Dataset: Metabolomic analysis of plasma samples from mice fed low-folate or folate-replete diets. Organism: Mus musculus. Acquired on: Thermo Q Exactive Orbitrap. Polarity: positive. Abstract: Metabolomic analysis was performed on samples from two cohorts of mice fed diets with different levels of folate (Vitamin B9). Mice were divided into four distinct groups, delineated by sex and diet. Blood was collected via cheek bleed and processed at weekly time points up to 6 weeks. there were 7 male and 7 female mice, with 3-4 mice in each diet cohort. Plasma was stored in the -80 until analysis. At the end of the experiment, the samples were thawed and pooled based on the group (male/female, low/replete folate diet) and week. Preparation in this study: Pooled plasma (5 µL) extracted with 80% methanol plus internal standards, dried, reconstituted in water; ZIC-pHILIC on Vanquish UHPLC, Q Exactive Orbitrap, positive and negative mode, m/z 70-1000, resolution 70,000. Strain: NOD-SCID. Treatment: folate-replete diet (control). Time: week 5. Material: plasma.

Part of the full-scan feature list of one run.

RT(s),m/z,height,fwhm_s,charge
546,602.190,6.0e5,16,-
546,789.616,3.3e5,46,-
546,384.007,2.9e5,14,-
547,853.494,4.6e5,14,-
547,219.027,4.3e5,12,-
547,494.079,3.6e5,14,-
547,252.078,3.4e5,7,-
547,297.004,2.6e5,14,-
547,143.019,2.6e5,9,-
547,284.171,1.9e5,8,-
548,323.000,5.6e5,13,-
548,383.115,5.3e5,14,-
548,406.079,4.0e5,13,-
548,247.129,3.7e5,9,-
548,212.176,2.9e5,35,-
548,221.063,2.3e5,9,-
548,435.057,2.2e5,10,-
548,231.099,1.9e5,6,-
549,616.175,6.9e5,36,1
549,249.144,4.8e5,8,-
549,487.089,3.3e5,8,-
549,403.014,3.1e5,9,-
549,193.095,3.1e5,14,-
549,290.076,2.5e5,5,-
549,468.082,2.4e5,7,-
549,212.109,2.3e5,22,-
551,385.149,4.7e5,10,-
551,780.550,3.5e5,26,-
551,809.585,3.4e5,22,-
551,84.285,1.9e5,14,-
551,136.022,1.7e5,14,-
552,212.085,6.4e5,93,-
552,130.043,5.3e5,17,-
552,641.497,5.1e5,6,-
552,398.058,2.6e5,6,-
552,276.074,2.0e5,5,-
553,144.066,3.6e5,19,-
553,302.135,1.8e5,7,-
554,212.087,6.0e5,15,-
554,331.111,5.5e5,13,-
554,764.244,4.7e5,27,-
554,357.107,4.1e5,7,-
554,212.013,2.5e5,53,-
554,405.199,2.3e5,13,-
555,744.584,6.3e5,14,-
555,676.219,4.4e5,8,-
555,744.725,3.7e5,6,-
555,759.207,3.0e5,13,-
555,803.290,2.8e5,30,-
555,286.151,2.3e5,10,-
555,349.109,2.1e5,7,-
555,814.626,1.8e5,15,-
556,130.057,6.5e5,14,-
556,781.712,6.5e5,15,-
556,315.115,3.0e5,7,-
556,186.124,1.9e5,92,-
558,892.861,5.1e5,10,-
558,872.706,3.2e5,9,-
558,161.092,2.5e5,13,-
559,315.127,5.0e5,9,-
559,225.054,4.2e5,15,-
559,744.442,3.6e5,8,-
559,823.119,2.6e5,13,-
559,85.028,2.0e5,23,-
560,968.585,6.4e5,10,-
560,147.031,5.0e5,8,-
560,147.069,4.5e5,17,-
560,110.027,4.3e5,13,-
560,316.055,4.2e5,8,-
560,782.674,2.3e5,13,-
560,257.149,2.1e5,82,-
560,112.039,1.7e5,7,-
561,710.830,6.3e5,10,-
561,750.490,4.4e5,7,-
561,294.060,2.4e5,9,-
561,147.086,2.3e5,10,-
561,783.632,2.3e5,21,-
561,109.101,2.1e5,96,-
561,127.087,2.1e5,8,-
562,293.145,6.1e5,8,-
562,173.092,5.4e5,13,-
562,782.832,3.9e5,14,-
562,103.955,2.9e5,93,-
562,147.067,2.7e5,12,-
562,130.067,2.3e5,9,-
562,147.096,2.3e5,7,-
562,177.123,2.2e5,19,-
562,544.104,2.1e5,5,-
562,400.244,2.1e5,87,-
563,762.244,4.3e5,13,-
563,316.982,3.5e5,18,-
563,758.775,2.7e5,6,-
563,132.057,2.2e5,14,-
563,893.435,2.1e5,8,-
563,145.986,2.0e5,78,-
563,853.746,1.8e5,8,-
563,74.068,1.8e5,71,-
565,910.530,3.0e5,7,-
566,744.681,5.1e5,15,-
566,781.913,4.6e5,19,-
